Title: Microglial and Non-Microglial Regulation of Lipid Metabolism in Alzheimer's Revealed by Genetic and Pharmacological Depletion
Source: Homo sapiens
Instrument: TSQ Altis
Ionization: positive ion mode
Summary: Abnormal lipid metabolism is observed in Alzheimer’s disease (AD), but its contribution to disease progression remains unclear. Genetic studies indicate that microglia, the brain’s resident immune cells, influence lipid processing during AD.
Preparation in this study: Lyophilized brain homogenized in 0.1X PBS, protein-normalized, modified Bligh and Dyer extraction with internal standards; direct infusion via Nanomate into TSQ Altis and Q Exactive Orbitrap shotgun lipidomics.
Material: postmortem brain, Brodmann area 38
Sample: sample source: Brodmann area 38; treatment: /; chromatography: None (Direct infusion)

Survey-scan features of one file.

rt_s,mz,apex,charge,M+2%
357,612.3,2.8e5,-,-
357,870.1,2.8e5,-,-
357,909.2,2.7e5,-,-
358,646.6,5.5e5,-,-
358,645.6,4.6e5,-,-
358,647.5,4.1e5,-,-
358,859.4,3.2e5,-,-
358,842.6,5.7e5,-,-
358,622.6,3.3e5,-,-
358,896.5,3.2e5,-,-
358,745.2,3.0e5,-,-
358,880.6,2.9e5,-,-
359,750.7,4.8e5,-,-
359,674.5,4.5e5,-,-
359,939.7,4.2e5,1,-
359,665.5,4.0e5,-,-
359,883.4,2.8e5,-,-
359,874.4,2.7e5,-,-
359,916.3,2.6e5,-,-
360,723.6,8.7e5,-,-
360,836.7,8.2e5,-,-
360,913.9,4.9e5,-,-
360,823.2,3.5e5,-,-
360,920.3,3.1e5,-,-
360,688.6,2.8e5,-,-
360,677.0,2.7e5,-,-
360,649.5,2.7e5,-,-
360,615.7,2.6e5,-,-
360,924.5,2.6e5,-,-
361,777.8,5.6e5,-,-
361,701.0,3.7e5,1,-
361,626.2,3.6e5,-,-
361,711.7,3.6e5,-,-
361,671.1,3.3e5,-,-
361,871.6,3.3e5,-,-
361,729.1,3.1e5,-,-
361,862.9,3.1e5,-,-
361,635.0,2.9e5,-,-
361,661.1,2.9e5,-,-
361,642.8,2.8e5,-,-
